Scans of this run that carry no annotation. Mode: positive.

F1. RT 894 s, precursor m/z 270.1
204.1 ... 10, 205.1 ... 4, 209.0 ... 33, 211.1 ... 3, 212.2 ... 3, 213.0 ... 2, 215.1 ... 8, 223.0 ... 2,
225.1 ... 5, 233.1 ... 10, 234.9 ... 4, 237.1 ... 100, 240.1 ... 5, 241.2 ... 4, 246.9 ... 5, 250.3 ... 17,
251.1 ... 46, 252.0 ... 7, 252.4 ... 4, 253.0 ... 2, 254.0 ... 3, 254.9 ... 2, 257.2 ... 1, 258.9 ... 2,
265.5 ... 1, 269.9 ... 3

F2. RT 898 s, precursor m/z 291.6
201.2 ... 3, 221.1 ... 2, 227.1 ... 16, 229.1 ... 10, 231.0 ... 5, 233.2 ... 10, 235.3 ... 5, 242.7 ... 4,
243.2 ... 6, 245.2 ... 72, 246.1 ... 6, 247.2 ... 16, 248.0 ... 2, 249.1 ... 8, 263.1 ... 4, 266.0 ... 9,
270.9 ... 7, 271.4 ... 5, 272.1 ... 15, 273.2 ... 100, 274.1 ... 5, 277.8 ... 12, 278.5 ... 3, 287.0 ... 4,
287.5 ... 13, 288.2 ... 5, 288.9 ... 7, 289.4 ... 4

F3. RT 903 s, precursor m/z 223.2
200.9 ... 11, 203.0 ... 100, 204.1 ... 13, 205.1 ... 67, 206.0 ... 5, 211.5 ... 2

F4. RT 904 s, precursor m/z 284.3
201.0 ... 10, 203.9 ... 12, 205.8 ... 19, 211.4 ... 11, 213.0 ... 4, 217.0 ... 2, 218.1 ... 4, 221.0 ... 7,
222.9 ... 4, 226.4 ... 15, 230.4 ... 31, 237.2 ... 4, 242.0 ... 3, 247.2 ... 35, 248.2 ... 3, 254.3 ... 5,
259.4 ... 13, 260.4 ... 3, 263.1 ... 51, 264.1 ... 24, 265.2 ... 100, 266.0 ... 12, 267.2 ... 32, 268.2 ... 4,
269.1 ... 4, 270.3 ... 17, 271.1 ... 9, 278.0 ... 5

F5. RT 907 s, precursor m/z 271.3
205.2 ... 3, 209.0 ... 7, 211.1 ... 8, 213.0 ... 5, 215.3 ... 7, 215.8 ... 2, 217.1 ... 37, 218.1 ... 2,
222.1 ... 2, 223.1 ... 5, 225.0 ... 6, 229.1 ... 3, 233.2 ... 7, 235.2 ... 100, 236.1 ... 3, 237.1 ... 41,
238.0 ... 7, 243.4 ... 3, 250.2 ... 4, 251.1 ... 53, 252.2 ... 17, 253.1 ... 49, 254.1 ... 15, 256.4 ... 3,
257.0 ... 3, 258.9 ... 2, 260.1 ... 5, 271.2 ... 29

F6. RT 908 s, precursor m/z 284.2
201.0 ... 21, 209.1 ... 8, 210.1 ... 8, 217.1 ... 11, 219.0 ... 4, 224.9 ... 4, 229.1 ... 8, 236.2 ... 2,
237.1 ... 8, 237.9 ... 17, 239.2 ... 19, 240.2 ... 15, 241.3 ... 8, 246.1 ... 3, 247.2 ... 38, 255.0 ... 7,
257.2 ... 1, 264.1 ... 18, 265.2 ... 100, 266.0 ... 10, 267.5 ... 13, 282.0 ... 9, 284.3 ... 2

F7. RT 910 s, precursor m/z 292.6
203.0 ... 7, 209.1 ... 3, 213.0 ... 5, 217.0 ... 20, 220.1 ... 31, 232.9 ... 5, 235.1 ... 8, 237.0 ... 14,
240.0 ... 16, 244.1 ... 5, 244.6 ... 3, 246.0 ... 7, 249.1 ... 7, 250.0 ... 5, 254.1 ... 5, 255.2 ... 29,
257.2 ... 5, 272.2 ... 19, 273.1 ... 100, 273.9 ... 4, 274.5 ... 5, 275.2 ... 34, 278.0 ... 7, 278.7 ... 3,
287.7 ... 3, 289.3 ... 8, 290.2 ... 7, 290.9 ... 4

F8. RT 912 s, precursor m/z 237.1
201.0 ... 3, 209.1 ... 7, 217.2 ... 38, 218.2 ... 10, 219.1 ... 100, 220.1 ... 2

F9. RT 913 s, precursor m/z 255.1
208.2 ... 1, 209.1 ... 7, 211.2 ... 5, 213.0 ... 6, 215.1 ... 2, 217.2 ... 5, 218.2 ... 2, 219.2 ... 80,
219.8 ... 1, 221.1 ... 2, 225.1 ... 3, 228.2 ... 1, 231.3 ... 3, 235.1 ... 64, 236.1 ... 15, 237.2 ... 100,
240.2 ... 1, 241.0 ... 5, 254.9 ... 2

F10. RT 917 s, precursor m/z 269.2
203.1 ... 6, 205.1 ... 10, 207.1 ... 1, 207.9 ... 1, 209.0 ... 12, 210.1 ... 4, 211.1 ... 13, 215.1 ... 22,
216.3 ... 3, 218.6 ... 5, 221.1 ... 4, 231.1 ... 5, 233.2 ... 11, 234.2 ... 8, 235.2 ... 4, 236.1 ... 6,
237.1 ... 24, 238.0 ... 8, 239.4 ... 1, 242.0 ... 6, 248.1 ... 3, 249.1 ... 18, 250.1 ... 5, 251.1 ... 100,
252.1 ... 9, 254.9 ... 1, 257.1 ... 3, 258.1 ... 4

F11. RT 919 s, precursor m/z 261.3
200.9 ... 2, 203.0 ... 3, 213.9 ... 2, 215.1 ... 8, 216.2 ... 8, 218.2 ... 7, 219.1 ... 3, 220.2 ... 19,
222.0 ... 5, 225.0 ... 2, 233.2 ... 19, 236.9 ... 2, 241.1 ... 28, 242.0 ... 39, 243.1 ... 100, 244.1 ... 20,
245.2 ... 9, 246.1 ... 2, 246.8 ... 6, 248.1 ... 1, 259.0 ... 2

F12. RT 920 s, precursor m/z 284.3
201.0 ... 41, 203.1 ... 11, 204.2 ... 5, 205.9 ... 3, 209.2 ... 14, 220.1 ... 23, 223.1 ... 26, 224.0 ... 8,
225.1 ... 12, 229.2 ... 4, 233.0 ... 4, 237.0 ... 5, 239.0 ... 45, 240.1 ... 3, 241.3 ... 8, 247.1 ... 13,
255.1 ... 32, 260.9 ... 3, 263.1 ... 4, 264.2 ... 55, 265.1 ... 100, 267.1 ... 24, 268.1 ... 10, 269.9 ... 15,
271.4 ... 4

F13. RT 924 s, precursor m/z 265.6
201.0 ... 20, 205.0 ... 14, 207.0 ... 18, 209.2 ... 45, 210.2 ... 4, 211.9 ... 6, 213.1 ... 45, 217.1 ... 7,
218.1 ... 59, 219.0 ... 20, 220.6 ... 6, 221.7 ... 7, 223.0 ... 11, 223.3 ... 2, 225.0 ... 4, 229.0 ... 14,
238.1 ... 5, 245.1 ... 44, 245.3 ... 5, 246.1 ... 14, 247.1 ... 100, 247.4 ... 8, 251.0 ... 12, 252.1 ... 5,
253.1 ... 47, 255.0 ... 10, 261.1 ... 29, 265.2 ... 21

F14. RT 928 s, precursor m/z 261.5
201.0 ... 11, 203.0 ... 3, 204.1 ... 1, 208.9 ... 2, 210.9 ... 5, 214.3 ... 8, 215.1 ... 16, 217.4 ... 2,
223.0 ... 3, 224.2 ... 3, 231.0 ... 2, 233.1 ... 5, 241.1 ... 19, 243.1 ... 100, 259.6 ... 3

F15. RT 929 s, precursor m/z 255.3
200.9 ... 1, 202.9 ... 1, 207.0 ... 1, 208.0 ... 1, 211.3 ... 2, 212.1 ... 1, 213.0 ... 4, 217.1 ... 8,
218.2 ... 1, 219.2 ... 47, 221.0 ... 1, 223.2 ... 2, 235.2 ... 9, 236.0 ... 3, 237.1 ... 100, 238.1 ... 6,
255.1 ... 6, 255.6 ... 1

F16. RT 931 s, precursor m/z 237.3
201.1 ... 3, 209.1 ... 16, 210.1 ... 5, 217.1 ... 6, 218.1 ... 4, 219.1 ... 100, 220.1 ... 10, 234.8 ... 2

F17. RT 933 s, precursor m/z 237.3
201.2 ... 4, 202.2 ... 1, 205.2 ... 2, 207.1 ... 2, 208.0 ... 2, 209.1 ... 25, 209.9 ... 3, 217.1 ... 37,
218.0 ... 6, 219.1 ... 100, 220.1 ... 7, 220.9 ... 2, 221.9 ... 4, 225.5 ... 1, 237.0 ... 1

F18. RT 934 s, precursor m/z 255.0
205.0 ... 6, 208.2 ... 3, 209.1 ... 3, 213.1 ... 12, 217.1 ... 10, 218.1 ... 4, 219.1 ... 12, 221.0 ... 1,
225.0 ... 8, 226.3 ... 13, 226.8 ... 3, 231.1 ... 4, 233.1 ... 1, 235.1 ... 100, 236.2 ... 1, 237.2 ... 71,
238.1 ... 5, 240.1 ... 1, 242.1 ... 3, 243.0 ... 1, 243.8 ... 4, 248.5 ... 3, 255.0 ... 24

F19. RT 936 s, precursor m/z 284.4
200.8 ... 48, 201.3 ... 6, 212.1 ... 5, 222.3 ... 6, 223.0 ... 10, 225.0 ... 4, 226.3 ... 4, 227.1 ... 10,
228.0 ... 8, 229.0 ... 4, 239.0 ... 7, 240.2 ... 9, 246.1 ... 9, 247.3 ... 41, 248.0 ... 5, 251.0 ... 7,
255.0 ... 5, 257.3 ... 5, 258.7 ... 6, 260.9 ... 11, 264.2 ... 77, 265.2 ... 100, 266.1 ... 19, 266.9 ... 7,
270.2 ... 7, 271.0 ... 7, 279.1 ... 6, 280.2 ... 7

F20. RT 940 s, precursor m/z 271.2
205.1 ... 4, 207.2 ... 6, 209.1 ... 2, 210.3 ... 2, 212.0 ... 1, 215.0 ... 2, 217.1 ... 61, 224.1 ... 4,
225.0 ... 3, 233.2 ... 2, 234.1 ... 1, 235.1 ... 100, 235.8 ... 3, 237.1 ... 59, 237.9 ... 1, 239.1 ... 2,
240.1 ... 3, 243.1 ... 2, 251.2 ... 32, 252.3 ... 7, 253.1 ... 31, 254.2 ... 5, 254.8 ... 5, 256.9 ... 3,
258.2 ... 2, 263.8 ... 3, 271.2 ... 58

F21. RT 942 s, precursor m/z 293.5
209.1 ... 8, 211.2 ... 15, 213.0 ... 7, 215.0 ... 15, 217.0 ... 12, 220.9 ... 12, 227.0 ... 18, 229.0 ... 9,
231.0 ... 13, 235.1 ... 19, 237.1 ... 36, 247.1 ... 28, 248.9 ... 9, 257.1 ... 14, 261.1 ... 14, 266.1 ... 6,
270.9 ... 4, 272.3 ... 12, 273.2 ... 26, 274.2 ... 11, 275.1 ... 100, 275.4 ... 8, 277.2 ... 43, 277.5 ... 4,
280.1 ... 10, 281.1 ... 7, 290.0 ... 3, 291.5 ... 11

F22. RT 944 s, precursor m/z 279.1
201.1 ... 43, 201.9 ... 12, 203.2 ... 6, 205.0 ... 8, 209.1 ... 24, 214.1 ... 5, 215.1 ... 4, 217.2 ... 3,
219.0 ... 100, 219.9 ... 3, 221.1 ... 41, 221.7 ... 3, 223.1 ... 7, 227.0 ... 3, 229.8 ... 3, 231.2 ... 21,
233.2 ... 3, 237.1 ... 4, 238.1 ... 3, 241.2 ... 32, 243.2 ... 38, 249.0 ... 10, 258.1 ... 10, 259.1 ... 59,
260.2 ... 16, 261.3 ... 51, 261.7 ... 7, 275.7 ... 3

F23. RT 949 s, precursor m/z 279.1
201.0 ... 48, 205.1 ... 10, 209.1 ... 14, 217.2 ... 3, 219.0 ... 100, 220.0 ... 15, 221.0 ... 10, 223.0 ... 10,
230.3 ... 3, 231.0 ... 10, 233.1 ... 3, 235.0 ... 7, 237.0 ... 6, 241.3 ... 14, 242.3 ... 8, 243.2 ... 29,
244.2 ... 2, 245.0 ... 2, 249.2 ... 13, 250.8 ... 2, 251.9 ... 2, 259.2 ... 73, 260.0 ... 4, 261.1 ... 56,
262.1 ... 6, 266.2 ... 5, 268.0 ... 3, 276.2 ... 2

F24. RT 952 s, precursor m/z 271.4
201.1 ... 2, 209.1 ... 20, 210.0 ... 6, 211.0 ... 3, 213.1 ... 1, 217.1 ... 27, 222.4 ... 6, 223.3 ... 5,
229.0 ... 2, 234.0 ... 1, 235.2 ... 21, 235.8 ... 5, 237.1 ... 100, 238.2 ... 4, 241.3 ... 11, 244.7 ... 2,
245.2 ... 6, 251.2 ... 70, 252.2 ... 12, 253.1 ... 39, 255.2 ... 20, 258.3 ... 8, 259.1 ... 6, 261.9 ... 1,
269.2 ... 3, 271.1 ... 31

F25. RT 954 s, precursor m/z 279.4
201.1 ... 37, 203.0 ... 4, 205.0 ... 5, 205.9 ... 2, 209.1 ... 33, 209.8 ... 8, 213.1 ... 4, 219.1 ... 66,
220.1 ... 5, 221.0 ... 21, 223.2 ... 47, 225.6 ... 2, 233.1 ... 20, 234.1 ... 20, 235.2 ... 4, 237.1 ... 17,
241.2 ... 19, 241.6 ... 2, 243.1 ... 97, 244.1 ... 9, 249.1 ... 2, 259.1 ... 14, 260.2 ... 4, 261.2 ... 100,
262.1 ... 19, 265.6 ... 1, 266.0 ... 1

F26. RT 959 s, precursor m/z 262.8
202.2 ... 2, 203.0 ... 8, 214.9 ... 1, 216.2 ... 1, 217.1 ... 15, 219.0 ... 7, 224.0 ... 2, 225.3 ... 4,
228.0 ... 4, 229.0 ... 3, 242.1 ... 8, 243.1 ... 100, 244.0 ... 13, 244.3 ... 2, 245.2 ... 91, 246.9 ... 2,
248.1 ... 1, 250.9 ... 3, 252.8 ... 1, 261.0 ... 3

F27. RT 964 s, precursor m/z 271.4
208.2 ... 1, 209.1 ... 1, 217.2 ... 36, 218.1 ... 3, 218.6 ... 1, 225.2 ... 2, 226.3 ... 1, 233.2 ... 1,
233.9 ... 1, 235.2 ... 41, 236.2 ... 3, 237.1 ... 4, 237.9 ... 2, 251.2 ... 2, 252.1 ... 1, 253.2 ... 30,
254.3 ... 1, 255.2 ... 1, 271.2 ... 100

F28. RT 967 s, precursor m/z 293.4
200.1 ... 6, 201.0 ... 4, 212.9 ... 7, 217.2 ... 12, 219.0 ... 13, 221.1 ... 25, 229.1 ... 31, 231.9 ... 9,
233.3 ... 5, 236.0 ... 11, 236.9 ... 14, 238.1 ... 12, 238.9 ... 2, 250.1 ... 9, 256.2 ... 16, 257.1 ... 23,
261.2 ... 4, 263.1 ... 2, 265.2 ... 14, 271.6 ... 29, 273.2 ... 100, 274.0 ... 24, 275.2 ... 49, 275.6 ... 17,
276.1 ... 5, 278.4 ... 18, 281.1 ... 4, 282.0 ... 14

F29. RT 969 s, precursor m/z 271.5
207.2 ... 2, 209.1 ... 10, 211.3 ... 2, 213.0 ... 2, 217.2 ... 81, 218.2 ... 10, 219.2 ... 3, 225.2 ... 9,
226.1 ... 3, 227.1 ... 2, 228.9 ... 3, 233.0 ... 4, 235.2 ... 40, 236.2 ... 5, 237.1 ... 35, 238.0 ... 4,
241.1 ... 8, 249.0 ... 1, 250.2 ... 1, 251.1 ... 12, 252.2 ... 10, 253.2 ... 49, 254.1 ... 7, 255.1 ... 5,
255.5 ... 2, 256.2 ... 3, 271.2 ... 100, 271.7 ... 21

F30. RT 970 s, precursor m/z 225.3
205.0 ... 19, 206.1 ... 12, 207.1 ... 100, 208.1 ... 22, 208.4 ... 1, 209.1 ... 14, 225.0 ... 1

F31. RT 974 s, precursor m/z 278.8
201.0 ... 19, 203.1 ... 5, 204.0 ... 4, 207.1 ... 7, 213.2 ... 3, 215.1 ... 2, 217.1 ... 11, 218.2 ... 3,
219.0 ... 66, 220.1 ... 6, 221.1 ... 5, 222.0 ... 9, 230.1 ... 6, 231.1 ... 18, 233.1 ... 5, 235.3 ... 9,
241.1 ... 32, 242.1 ... 7, 243.2 ... 8, 249.3 ... 13, 257.0 ... 4, 258.2 ... 2, 259.2 ... 100, 260.1 ... 19,
261.2 ... 20, 268.0 ... 2, 271.6 ... 2, 278.7 ... 2

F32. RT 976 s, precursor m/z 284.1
201.0 ... 24, 209.2 ... 2, 210.2 ... 5, 211.9 ... 17, 213.2 ... 6, 217.1 ... 16, 222.0 ... 9, 229.3 ... 13,
231.2 ... 11, 239.0 ... 6, 246.1 ... 12, 247.0 ... 41, 248.0 ... 20, 251.9 ... 5, 254.2 ... 6, 255.0 ... 8,
256.0 ... 7, 257.0 ... 2, 262.7 ... 3, 264.0 ... 84, 265.2 ... 100, 266.2 ... 9, 267.2 ... 33, 268.0 ... 11,
269.1 ... 2, 271.0 ... 19, 276.6 ... 2, 282.0 ... 2

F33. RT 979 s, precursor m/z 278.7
201.0 ... 39, 202.0 ... 5, 203.1 ... 13, 204.1 ... 5, 205.1 ... 4, 215.1 ... 11, 217.1 ... 30, 218.2 ... 14,
219.0 ... 99, 219.8 ... 13, 221.2 ... 23, 222.2 ... 5, 231.2 ... 17, 233.1 ... 6, 241.2 ... 52, 242.2 ... 9,
243.4 ... 6, 247.7 ... 7, 249.1 ... 5, 251.0 ... 6, 257.1 ... 5, 258.0 ... 6, 259.1 ... 100, 260.2 ... 14,
261.0 ... 23, 261.4 ... 5, 264.1 ... 6, 275.9 ... 8

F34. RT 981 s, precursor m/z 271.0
206.1 ... 1, 207.2 ... 2, 207.9 ... 3, 209.0 ... 10, 211.1 ... 5, 213.1 ... 5, 217.2 ... 100, 227.2 ... 3,
233.1 ... 10, 235.1 ... 75, 236.2 ... 5, 237.1 ... 25, 237.9 ... 3, 239.3 ... 2, 250.2 ... 2, 251.2 ... 12,
252.1 ... 6, 253.1 ... 43, 254.1 ... 1, 254.8 ... 4, 255.2 ... 4, 255.9 ... 1, 271.1 ... 59

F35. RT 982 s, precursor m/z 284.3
200.9 ... 5, 208.2 ... 6, 213.1 ... 35, 218.0 ... 4, 220.1 ... 2, 224.1 ... 2, 239.1 ... 6, 240.0 ... 7,
240.4 ... 3, 241.1 ... 10, 243.0 ... 3, 247.1 ... 12, 248.1 ... 9, 249.1 ... 8, 254.9 ... 1, 256.1 ... 4,
256.7 ... 1, 264.0 ... 9, 265.1 ... 100, 267.3 ... 12, 268.0 ... 16, 269.0 ... 4, 269.8 ... 2, 273.2 ... 15,
274.3 ... 2, 281.8 ... 7

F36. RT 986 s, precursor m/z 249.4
201.0 ... 1, 203.1 ... 2, 205.0 ... 3, 206.9 ... 4, 208.1 ... 11, 213.1 ... 9, 214.3 ... 22, 217.2 ... 11,
219.3 ... 4, 223.1 ... 6, 229.2 ... 25, 230.5 ... 6, 231.1 ... 100, 232.0 ... 36, 233.2 ... 2, 235.2 ... 2,
237.1 ... 3, 246.9 ... 4

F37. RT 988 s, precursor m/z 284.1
201.0 ... 7, 201.9 ... 5, 210.9 ... 2, 212.0 ... 9, 215.1 ... 2, 217.1 ... 3, 219.1 ... 7, 221.3 ... 4,
222.2 ... 3, 224.1 ... 1, 225.1 ... 3, 226.1 ... 2, 227.1 ... 6, 240.2 ... 3, 245.4 ... 2, 246.2 ... 43,
247.1 ... 16, 247.4 ... 2, 249.2 ... 1, 256.2 ... 1, 263.2 ... 23, 264.2 ... 100, 265.2 ... 36, 266.2 ... 8,
267.1 ... 2, 268.0 ... 2, 281.0 ... 2

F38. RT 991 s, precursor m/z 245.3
201.1 ... 11, 203.2 ... 80, 204.2 ... 12, 206.0 ... 2, 206.8 ... 7, 214.9 ... 6, 216.1 ... 19, 217.1 ... 100,
218.1 ... 7, 223.0 ... 3, 225.0 ... 41, 226.0 ... 10, 227.1 ... 54, 228.7 ... 36, 232.4 ... 11, 235.1 ... 4,
243.0 ... 47, 245.7 ... 8

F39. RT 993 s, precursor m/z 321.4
201.1 ... 33, 205.1 ... 6, 207.0 ... 1, 211.1 ... 1, 212.9 ... 6, 222.0 ... 3, 229.1 ... 1, 240.0 ... 1,
245.0 ... 1, 247.2 ... 7, 249.0 ... 6, 262.0 ... 2, 282.9 ... 1, 285.3 ... 1, 289.5 ... 22, 294.1 ... 4,
299.9 ... 1, 301.1 ... 7, 303.2 ... 100, 304.2 ... 17, 305.5 ... 6, 319.5 ... 8

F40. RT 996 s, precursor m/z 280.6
201.1 ... 10, 202.1 ... 4, 203.1 ... 3, 207.1 ... 2, 211.1 ... 9, 219.0 ... 100, 220.0 ... 11, 221.1 ... 6,
222.1 ... 4, 232.1 ... 2, 233.1 ... 2, 236.1 ... 3, 241.2 ... 6, 242.2 ... 5, 243.2 ... 7, 245.2 ... 31,
250.0 ... 4, 253.1 ... 2, 259.1 ... 6, 260.1 ... 13, 261.2 ... 9, 261.6 ... 4, 263.2 ... 61, 263.9 ... 3,
265.8 ... 2, 276.5 ... 2, 277.2 ... 3, 279.1 ... 2

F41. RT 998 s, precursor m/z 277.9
201.2 ... 4, 203.1 ... 12, 207.1 ... 7, 207.5 ... 5, 210.0 ... 2, 213.1 ... 6, 217.2 ... 11, 218.1 ... 3,
219.0 ... 38, 219.7 ... 2, 221.1 ... 9, 231.2 ... 13, 232.2 ... 4, 235.2 ... 4, 241.2 ... 47, 242.5 ... 3,
245.2 ... 3, 246.2 ... 2, 249.2 ... 7, 253.0 ... 2, 257.2 ... 6, 258.0 ... 2, 259.2 ... 100, 260.1 ... 14,
261.1 ... 10, 262.4 ... 2, 263.1 ... 7, 266.1 ... 2

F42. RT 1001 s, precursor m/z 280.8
201.1 ... 17, 202.0 ... 1, 203.0 ... 1, 207.2 ... 2, 211.2 ... 1, 219.0 ... 45, 220.0 ... 1, 221.1 ... 17,
223.2 ... 1, 225.1 ... 2, 231.4 ... 1, 233.2 ... 1, 236.2 ... 2, 242.1 ... 2, 243.2 ... 4, 245.2 ... 45,
252.8 ... 3, 259.1 ... 2, 260.2 ... 10, 261.2 ... 13, 263.2 ... 100, 264.3 ... 2, 278.9 ... 1

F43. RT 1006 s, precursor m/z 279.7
201.1 ... 13, 203.0 ... 4, 205.0 ... 5, 206.7 ... 3, 214.0 ... 2, 215.2 ... 3, 217.2 ... 3, 219.0 ... 100,
220.1 ... 4, 221.1 ... 7, 223.1 ... 5, 230.0 ... 2, 231.0 ... 2, 232.9 ... 2, 235.1 ... 7, 236.0 ... 6,
241.2 ... 7, 243.1 ... 7, 249.1 ... 2, 249.9 ... 3, 259.1 ... 14, 260.0 ... 7, 261.1 ... 47, 262.1 ... 6,
263.0 ... 3, 265.2 ... 9, 266.0 ... 2, 274.5 ... 3

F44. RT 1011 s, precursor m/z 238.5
201.1 ... 6, 203.1 ... 23, 209.0 ... 85, 209.9 ... 22, 211.1 ... 12, 219.1 ... 100, 220.0 ... 29, 221.1 ... 57,
222.0 ... 2, 222.6 ... 5, 225.0 ... 18, 229.2 ... 5, 238.8 ... 2

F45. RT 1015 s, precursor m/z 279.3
201.0 ... 41, 203.2 ... 5, 205.1 ... 4, 215.0 ... 2, 217.2 ... 5, 219.0 ... 41, 220.1 ... 5, 221.2 ... 6,
222.2 ... 1, 223.1 ... 8, 231.1 ... 8, 232.2 ... 7, 233.2 ... 3, 235.3 ... 2, 236.2 ... 2, 237.4 ... 12,
240.9 ... 6, 243.2 ... 100, 244.2 ... 18, 259.1 ... 19, 260.2 ... 26, 261.2 ... 78, 262.2 ... 31, 268.1 ... 10,
279.0 ... 3

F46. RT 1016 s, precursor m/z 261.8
203.0 ... 5, 204.0 ... 2, 212.9 ... 2, 214.0 ... 2, 215.0 ... 12, 217.2 ... 4, 219.2 ... 2, 241.1 ... 6,
242.1 ... 9, 243.1 ... 100, 244.3 ... 30, 245.2 ... 19, 248.8 ... 1, 260.0 ... 3

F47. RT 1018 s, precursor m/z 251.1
203.1 ... 19, 205.2 ... 32, 206.0 ... 10, 206.9 ... 1, 213.1 ... 17, 215.1 ... 29, 216.0 ... 2, 218.2 ... 1,
221.0 ... 6, 224.1 ... 4, 227.9 ... 1, 231.1 ... 100, 232.0 ... 21, 233.1 ... 85, 234.1 ... 20, 234.5 ... 4,
235.9 ... 5, 237.1 ... 2, 238.2 ... 11, 239.0 ... 2, 240.0 ... 2, 240.9 ... 6, 251.0 ... 4

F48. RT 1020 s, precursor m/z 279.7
201.0 ... 30, 202.9 ... 5, 208.9 ... 2, 215.2 ... 2, 219.1 ... 100, 219.9 ... 6, 220.9 ... 5, 231.2 ... 7,
232.1 ... 3, 233.1 ... 4, 235.1 ... 11, 237.4 ... 2, 241.2 ... 9, 242.1 ... 2, 243.1 ... 30, 244.2 ... 2,
256.1 ... 2, 259.2 ... 22, 260.2 ... 1, 261.2 ... 53, 262.1 ... 9, 263.1 ... 3, 263.7 ... 3

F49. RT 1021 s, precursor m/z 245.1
200.1 ... 21, 201.1 ... 41, 202.0 ... 32, 203.0 ... 42, 207.1 ... 16, 207.9 ... 100, 214.9 ... 65, 217.2 ... 33,
223.1 ... 25, 224.9 ... 33, 226.1 ... 43, 227.1 ... 78, 229.0 ... 7, 229.8 ... 5, 232.9 ... 67, 233.5 ... 2,
243.0 ... 23, 244.8 ... 32

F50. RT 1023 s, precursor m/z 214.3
200.9 ... 100, 201.9 ... 32, 203.0 ... 19, 214.0 ... 38

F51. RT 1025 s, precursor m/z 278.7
201.1 ... 8, 202.1 ... 3, 203.0 ... 5, 207.1 ... 4, 209.0 ... 1, 213.0 ... 5, 217.2 ... 4, 219.0 ... 29,
220.0 ... 7, 221.1 ... 11, 231.1 ... 7, 232.2 ... 2, 233.2 ... 1, 235.1 ... 100, 236.1 ... 9, 241.1 ... 13,
241.4 ... 2, 242.1 ... 3, 243.2 ... 4, 244.1 ... 2, 244.6 ... 2, 245.2 ... 3, 253.1 ... 1, 259.2 ... 31,
260.2 ... 14, 261.1 ... 10, 262.9 ... 5, 277.0 ... 5

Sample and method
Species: Glutamicibacter arilaitensis
MS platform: impact
Sample: medium: 10% liquid cheese curd medium; treatment: desferrioxamine B; setting: large scale culture; strain: JB182
Project: fractionated extractions JB182 qTOF Fractions D E F
